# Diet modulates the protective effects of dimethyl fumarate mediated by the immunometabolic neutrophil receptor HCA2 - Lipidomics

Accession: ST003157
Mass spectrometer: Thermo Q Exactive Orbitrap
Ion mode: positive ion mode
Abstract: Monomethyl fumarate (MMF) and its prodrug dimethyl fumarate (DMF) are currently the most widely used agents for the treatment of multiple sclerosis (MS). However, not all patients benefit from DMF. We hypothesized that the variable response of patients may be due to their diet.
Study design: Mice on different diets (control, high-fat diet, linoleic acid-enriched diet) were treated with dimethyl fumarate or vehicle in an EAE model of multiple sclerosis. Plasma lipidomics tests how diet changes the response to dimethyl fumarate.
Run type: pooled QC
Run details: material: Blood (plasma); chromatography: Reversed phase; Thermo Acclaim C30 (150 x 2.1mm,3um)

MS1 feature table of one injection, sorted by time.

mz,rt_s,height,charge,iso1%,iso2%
972.607,179,4.0e6,3,110,-
745.471,179,4.0e6,-,-,-
712.202,179,3.7e6,-,-,-
913.585,179,3.6e6,2,111,-
886.568,179,2.9e6,-,-,-
630.076,179,2.9e6,-,-,-
659.093,179,2.7e6,-,-,-
615.401,179,2.7e6,-,-,-
755.975,179,2.6e6,2,146,-
826.034,179,2.6e6,-,-,-
915.918,179,2.5e6,-,-,-
957.611,179,2.5e6,2,99,-
700.943,179,2.4e6,-,-,-
778.993,179,2.1e6,2,70,-
688.443,179,2.1e6,-,-,-
987.282,179,2.0e6,3,141,-
879.215,179,2.0e6,-,-,-
884.555,182,8.1e6,3,137,-
459.245,182,7.8e6,1,33,-
723.458,182,4.8e6,1,27,-
734.465,182,4.3e6,-,-,-
944.598,182,4.2e6,3,87,-
847.545,182,4.1e6,2,77,-
835.188,182,3.2e6,-,-,-
864.539,182,3.0e6,-,-,-
871.892,182,2.8e6,-,-,-
959.610,182,2.8e6,-,-,-
496.299,185,1.2e7,-,-,-
1029.622,185,5.6e6,-,-,-
1261.814,185,5.4e6,-,-,-
891.571,185,3.8e6,2,117,-
1296.307,185,3.6e6,-,-,-
1031.638,185,2.8e6,-,-,-
820.179,185,1.9e6,-,-,-
668.176,185,1.6e6,-,-,-
1486.998,189,1.1e7,-,-,-
796.837,189,5.3e6,-,-,-
885.895,189,4.3e6,-,-,-
856.208,189,3.4e6,3,101,-
825.531,189,3.0e6,-,-,-
767.152,189,2.6e6,-,-,-
804.020,189,2.2e6,-,-,-
988.623,189,1.9e6,-,-,-
712.956,189,1.7e6,-,-,-
820.846,189,1.5e6,-,-,-
313.272,189,1.5e6,-,-,-
572.368,192,1.2e7,-,-,-
855.873,192,8.7e6,1,45,-
1534.995,192,8.7e6,1,59,32
825.853,192,6.7e6,3,101,-
811.178,192,6.4e6,3,105,-
826.856,192,3.2e6,3,92,-
781.827,192,2.8e6,3,185,-
865.210,192,1.7e6,-,-,-
1142.214,192,1.6e6,-,-,-
454.291,195,7.7e6,-,-,-
1561.011,195,5.2e6,-,-,-
511.386,195,4.1e6,-,-,-
797.171,195,3.2e6,-,-,-
820.515,195,2.8e6,-,-,-
528.390,198,1.0e7,-,-,-
777.167,198,1.4e6,3,202,-
753.146,198,1.4e6,-,-,-
487.350,201,5.0e6,-,-,-
733.142,201,4.7e6,3,152,-
1024.658,201,4.6e6,2,113,-
551.378,201,3.9e6,-,-,-
747.817,201,3.8e6,3,117,-
762.493,201,2.9e6,-,-,-
1031.697,201,2.5e6,-,-,-
1053.677,201,2.2e6,-,-,-
636.418,201,2.2e6,3,58,-
763.162,201,2.2e6,-,-,-
1133.667,201,2.1e6,-,-,-
923.595,201,1.5e6,2,101,-
703.791,204,1.2e7,3,96,-
718.467,204,8.8e6,3,92,-
540.363,204,8.4e6,1,33,-
1002.644,204,6.5e6,2,108,-
480.306,204,6.1e6,-,-,-
560.308,204,4.7e6,-,-,-
1091.696,204,3.0e6,-,-,-
1046.664,204,2.7e6,2,129,-
892.537,204,2.5e6,2,78,-
839.996,204,2.5e6,2,55,-
879.571,204,2.5e6,2,87,-
884.021,204,2.2e6,-,-,-
621.742,204,2.2e6,3,63,-
862.010,204,1.7e6,1,47,-
958.618,207,1.1e7,2,111,-
980.631,207,8.2e6,2,110,-
870.522,207,3.7e6,2,70,-
858.059,207,2.6e6,2,63,-
902.086,207,1.9e6,2,63,-
607.066,207,1.7e6,3,90,-
818.985,207,1.2e6,-,-,-
592.725,207,1.1e6,-,-,-
570.350,209,6.1e6,1,33,-
480.342,209,4.8e6,1,33,-
826.496,209,4.5e6,2,74,-
804.483,209,3.4e6,2,87,-
848.509,209,3.1e6,2,108,-
795.970,209,3.1e6,2,79,-
818.485,209,2.5e6,-,-,-
835.546,209,2.5e6,2,103,-
773.957,209,2.0e6,2,73,-
929.095,209,1.3e6,2,57,-
950.104,209,1.2e6,2,127,-
511.276,209,1.1e6,-,-,-
972.618,209,9.1e5,-,-,-
784.574,209,8.7e5,-,-,-
862.053,212,4.0e6,2,75,-
782.470,212,3.2e6,2,69,-
884.065,212,2.7e6,-,-,-
813.532,212,2.5e6,2,87,-
906.078,212,2.2e6,1,54,-
760.457,212,2.1e6,2,49,-
751.944,212,2.0e6,2,76,-
791.519,212,1.8e6,2,111,-
740.547,212,7.5e5,-,-,-
542.318,212,7.2e5,-,-,-
586.324,212,6.1e5,-,-,-
868.506,212,3.9e5,-,-,-
586.388,215,8.1e6,3,74,-
818.026,215,4.8e6,2,101,-
840.040,215,4.0e6,1,50,-
309.277,215,1.6e6,-,-,-
769.507,215,1.5e6,-,-,-
1238.724,215,1.4e6,1,47,-
595.723,215,1.3e6,-,-,-
598.383,215,1.2e6,-,-,-
610.063,215,1.1e6,-,-,-
1194.698,215,9.6e5,1,79,-
625.074,215,8.8e5,-,-,-
1326.777,215,8.1e5,1,96,-
841.541,215,7.8e5,-,-,-
566.375,215,6.9e5,-,-,-
738.445,215,5.5e5,-,-,-
891.569,215,4.7e5,-,-,-
829.519,215,4.4e5,-,-,-
851.028,215,4.2e5,2,113,-
846.537,215,3.9e5,-,-,-
532.334,218,9.3e6,1,25,-
796.013,218,4.4e6,2,80,-
571.713,218,3.4e6,3,78,-
774.000,218,3.3e6,2,106,-
473.261,218,2.4e6,-,-,-
492.342,218,1.6e6,1,28,-
557.038,218,1.4e6,3,63,-
445.266,218,1.2e6,-,-,-
1125.519,218,1.0e6,-,-,-
1282.751,218,9.8e5,1,55,-
548.309,218,8.3e5,-,-,-
729.976,218,8.1e5,2,77,-
747.494,218,7.9e5,2,145,-
765.490,218,7.2e5,-,-,-
760.501,220,1.0e7,2,84,-
738.488,220,5.9e6,2,81,-
716.476,220,3.4e6,2,70,-
676.231,220,2.5e6,1,40,-
751.988,220,1.5e6,2,103,-
614.178,220,1.3e6,1,41,-
1150.670,220,8.4e5,1,80,-
656.166,220,4.1e5,-,-,-
694.463,223,1.6e6,2,80,-
530.356,223,1.2e6,1,41,-
1106.646,223,8.5e5,-,-,-
672.450,223,7.9e5,2,72,-
657.199,223,6.8e5,-,-,-
471.282,223,5.8e5,-,-,-
556.394,223,5.4e5,-,-,-
914.913,223,4.1e5,-,-,-
536.368,226,6.1e6,1,32,5
554.173,226,4.2e6,1,50,-
371.099,226,4.2e6,1,26,-
355.068,226,2.2e6,-,-,-
583.321,226,2.1e6,-,-,-
601.332,226,1.8e6,-,-,-
558.350,226,8.4e5,-,-,-
871.221,229,5.5e5,-,-,-
299.256,229,4.3e5,-,-,-
1139.536,231,5.9e6,1,58,25
650.436,231,4.0e6,1,35,-
574.384,231,3.8e6,1,29,-
428.371,231,2.9e6,1,37,-
1161.517,231,2.0e6,1,89,-
1041.681,231,1.8e6,-,-,-
1067.696,231,1.1e6,-,-,-
885.564,231,9.9e5,-,-,-
302.018,231,3.5e5,-,-,-
704.446,231,3.3e5,-,-,-
562.324,233,8.2e6,1,28,-
615.341,233,1.1e6,-,-,-
891.351,233,1.1e6,1,56,-
1128.674,233,7.7e5,-,-,-
600.400,234,2.5e6,-,-,-
682.325,234,8.3e5,-,-,-
256.298,234,6.3e5,-,-,-
1137.699,236,7.2e6,1,51,26
341.303,236,2.9e6,1,30,-
